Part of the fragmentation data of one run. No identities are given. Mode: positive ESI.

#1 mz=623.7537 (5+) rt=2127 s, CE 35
peak_mz <- c(405.979, 577.594, 601.744, 682.216, 754.920, 769.557, 810.570, 1967.207, 1981.791, 1982.607, 1986.359, 1994.027, 1997.716, 1999.991)
int <- c(32, 73, 21, 30, 25, 100, 39, 41, 26, 37, 25, 38, 25, 26)

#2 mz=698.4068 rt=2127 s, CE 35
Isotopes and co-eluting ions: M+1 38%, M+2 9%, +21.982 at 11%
peak_mz <- c(294.202, 312.174, 318.224, 383.241, 454.317, 464.316, 465.266, 482.319, 483.299, 510.347, 528.293, 529.332, 680.415, 681.304)
int <- c(3, 7, 5, 7, 6, 11, 3, 100, 28, 3, 88, 23, 7, 3)

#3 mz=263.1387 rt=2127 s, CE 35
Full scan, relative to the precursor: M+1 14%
peak_mz <- c(115.974, 119.956, 246.221)
int <- c(100, 20, 7)

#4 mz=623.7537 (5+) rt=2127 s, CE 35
peak_mz <- c(405.806, 577.563, 682.529, 709.932, 755.000, 769.172, 769.952, 810.528, 811.657, 1934.485, 1972.166, 1978.723, 1989.137, 1990.375)
int <- c(36, 90, 23, 36, 22, 30, 100, 44, 21, 17, 18, 49, 40, 24)

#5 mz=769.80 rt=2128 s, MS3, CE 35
peak_mz <- c(397.137, 596.401, 649.520, 667.436, 676.296, 681.740, 698.689, 725.905, 726.915, 736.542, 737.346, 752.842, 759.982, 760.663)
int <- c(38, 70, 42, 76, 100, 39, 48, 57, 42, 64, 52, 51, 59, 44)

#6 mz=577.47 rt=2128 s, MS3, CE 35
peak_mz <- c(235.343, 263.046, 389.323, 504.650, 532.227, 538.237, 539.246, 541.238, 544.613, 547.795, 565.732, 566.456, 569.382, 570.261)
int <- c(23, 25, 21, 30, 51, 35, 22, 26, 66, 37, 23, 35, 20, 100)

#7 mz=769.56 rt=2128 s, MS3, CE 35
peak_mz <- c(442.382, 557.511, 559.093, 596.416, 597.054, 606.922, 667.726, 698.682, 699.758, 726.130, 736.960, 756.189, 757.151, 760.260)
int <- c(23, 24, 37, 100, 35, 27, 92, 52, 33, 72, 47, 55, 27, 57)

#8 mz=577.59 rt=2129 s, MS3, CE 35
peak_mz <- c(392.914, 483.828, 500.445, 504.413, 510.646, 532.250, 537.988, 541.969, 544.817, 545.839, 547.496, 549.027, 552.784, 570.363)
int <- c(52, 52, 37, 36, 37, 89, 96, 100, 58, 44, 65, 58, 52, 100)

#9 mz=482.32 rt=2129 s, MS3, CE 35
peak_mz <- c(183.099, 211.214, 272.187, 294.256, 312.318, 340.176, 365.242, 369.211, 383.173, 413.290, 436.383, 438.314, 454.265, 464.350)
int <- c(11, 5, 9, 16, 37, 24, 11, 8, 93, 3, 6, 6, 83, 100)

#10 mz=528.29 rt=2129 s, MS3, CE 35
peak_mz <- c(183.121, 199.084, 211.046, 215.123, 217.138, 231.158, 268.271, 294.398, 300.206, 312.275, 318.164, 365.403, 484.340, 510.365)
int <- c(3, 8, 18, 6, 35, 4, 8, 4, 13, 100, 78, 3, 4, 87)

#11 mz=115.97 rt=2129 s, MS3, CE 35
peak_mz <- c(69.951)
int <- c(100)

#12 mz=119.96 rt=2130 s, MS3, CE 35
peak_mz <- c(93.037)
int <- c(100)

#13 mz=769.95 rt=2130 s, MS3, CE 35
peak_mz <- c(455.966, 596.622, 639.456, 675.845, 676.527, 707.770, 725.559, 726.187, 731.236, 732.301, 736.657, 756.156, 757.949, 760.303)
int <- c(25, 30, 42, 22, 100, 21, 23, 48, 48, 54, 26, 70, 65, 40)

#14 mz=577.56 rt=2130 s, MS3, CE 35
peak_mz <- c(263.253, 428.433, 471.387, 474.449, 495.467, 504.970, 517.276, 532.425, 537.915, 541.917, 544.649, 545.743, 547.345, 570.335)
int <- c(38, 53, 41, 60, 57, 34, 35, 60, 100, 80, 51, 35, 87, 85)

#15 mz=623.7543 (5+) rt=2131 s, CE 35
peak_mz <- c(406.007, 577.579, 601.739, 682.366, 710.010, 755.241, 769.559, 770.334, 810.568, 811.552, 1966.541, 1970.609, 1971.701, 1993.334)
int <- c(41, 92, 24, 26, 35, 37, 100, 21, 41, 20, 36, 21, 41, 17)

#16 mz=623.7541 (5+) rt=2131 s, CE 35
peak_mz <- c(405.951, 577.583, 601.760, 682.121, 710.195, 736.573, 754.927, 769.598, 810.577, 811.562, 1947.549, 1960.774, 1968.159, 1996.263)
int <- c(36, 82, 26, 19, 30, 19, 23, 100, 42, 21, 21, 20, 20, 21)

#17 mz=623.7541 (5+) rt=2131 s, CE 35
peak_mz <- c(406.002, 577.549, 601.627, 667.760, 682.452, 709.710, 714.495, 755.041, 769.712, 810.581, 811.643, 1914.332, 1952.479, 1989.908)
int <- c(32, 63, 16, 20, 23, 16, 15, 16, 100, 35, 17, 29, 20, 45)

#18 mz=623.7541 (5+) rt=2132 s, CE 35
peak_mz <- c(405.897, 570.446, 577.455, 601.675, 682.200, 710.024, 736.565, 755.142, 769.484, 810.590, 1983.711, 1986.409, 1991.669, 1997.920)
int <- c(49, 22, 62, 30, 22, 43, 28, 46, 100, 55, 24, 34, 63, 25)

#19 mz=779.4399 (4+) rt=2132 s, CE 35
peak_mz <- c(698.819, 731.846, 763.632, 769.132, 769.825, 810.564, 811.601, 923.709, 1001.482, 1942.200, 1947.289, 1956.300, 1992.339, 1998.714)
int <- c(18, 24, 18, 40, 100, 61, 19, 16, 47, 20, 29, 15, 20, 34)

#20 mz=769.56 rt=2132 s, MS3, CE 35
peak_mz <- c(558.018, 558.983, 597.032, 620.432, 639.735, 650.758, 656.453, 667.509, 668.569, 726.268, 736.850, 756.015, 757.154, 760.155)
int <- c(90, 33, 69, 39, 43, 34, 68, 100, 33, 47, 84, 66, 55, 62)

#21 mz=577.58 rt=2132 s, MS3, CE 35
peak_mz <- c(334.695, 444.726, 495.086, 502.561, 504.068, 504.719, 510.460, 537.791, 541.533, 544.503, 545.268, 547.206, 548.238, 552.948)
int <- c(39, 23, 34, 32, 32, 100, 56, 42, 42, 81, 32, 76, 38, 26)

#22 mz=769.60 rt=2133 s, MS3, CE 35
peak_mz <- c(449.278, 557.884, 587.394, 596.516, 639.676, 656.477, 667.458, 670.436, 698.725, 726.055, 736.596, 756.357, 758.308, 760.185)
int <- c(29, 38, 32, 61, 31, 33, 71, 29, 51, 33, 93, 33, 46, 100)

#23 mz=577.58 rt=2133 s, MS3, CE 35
peak_mz <- c(495.291, 504.576, 507.728, 510.354, 525.283, 529.421, 538.091, 541.094, 542.786, 544.768, 547.334, 549.501, 552.395, 570.295)
int <- c(27, 19, 14, 12, 12, 22, 48, 56, 9, 58, 100, 25, 11, 19)

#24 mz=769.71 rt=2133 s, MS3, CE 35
peak_mz <- c(525.341, 596.728, 657.551, 660.107, 667.478, 675.961, 682.463, 700.578, 726.120, 736.612, 753.354, 756.016, 757.347, 760.186)
int <- c(40, 55, 40, 42, 57, 66, 52, 38, 57, 69, 41, 60, 100, 48)

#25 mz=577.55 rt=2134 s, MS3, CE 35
peak_mz <- c(235.048, 495.371, 507.828, 510.436, 528.275, 531.695, 538.411, 541.071, 541.678, 544.750, 547.150, 547.808, 552.855, 570.459)
int <- c(32, 50, 82, 29, 31, 39, 22, 92, 30, 100, 54, 44, 30, 51)

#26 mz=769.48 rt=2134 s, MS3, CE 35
peak_mz <- c(588.654, 596.794, 639.605, 643.722, 656.456, 667.467, 677.105, 698.640, 725.927, 731.709, 756.083, 756.764, 757.718, 759.998)
int <- c(23, 30, 24, 19, 27, 54, 33, 25, 100, 22, 32, 53, 47, 31)

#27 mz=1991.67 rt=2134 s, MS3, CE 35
peak_mz <- c(1904.197, 1928.393, 1939.342, 1946.330, 1951.680, 1961.518, 1964.539, 1968.411, 1970.346, 1976.800, 1980.687, 1984.106, 1987.997, 1988.994)
int <- c(91, 74, 88, 76, 23, 26, 45, 26, 33, 62, 100, 35, 71, 49)

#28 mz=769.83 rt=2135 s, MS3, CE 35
peak_mz <- c(558.067, 582.442, 596.640, 660.936, 667.600, 668.872, 676.114, 699.679, 725.641, 736.809, 756.311, 757.695, 758.402, 760.417)
int <- c(51, 33, 70, 45, 55, 34, 53, 46, 48, 92, 89, 100, 33, 58)

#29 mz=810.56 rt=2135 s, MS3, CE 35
peak_mz <- c(359.314, 360.377, 374.618, 434.152, 474.452, 488.475, 499.424, 516.300, 634.551, 636.459, 662.502, 679.436, 697.567, 793.429)
int <- c(11, 13, 14, 17, 24, 11, 28, 49, 17, 12, 29, 44, 100, 33)

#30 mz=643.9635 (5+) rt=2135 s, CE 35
peak_mz <- c(406.056, 597.972, 602.797, 604.232, 627.039, 682.242, 736.516, 755.182, 802.858, 803.471, 810.513, 811.634, 1971.130, 1981.769)
int <- c(12, 4, 23, 9, 5, 5, 36, 100, 10, 25, 17, 8, 6, 4)

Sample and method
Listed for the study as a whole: food metagenome, blank sample
MS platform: LTQ-FT (Thermo Fisher Scientific)
Sample: organism: food metagenome; food: Cheese (Parmesan)
Title: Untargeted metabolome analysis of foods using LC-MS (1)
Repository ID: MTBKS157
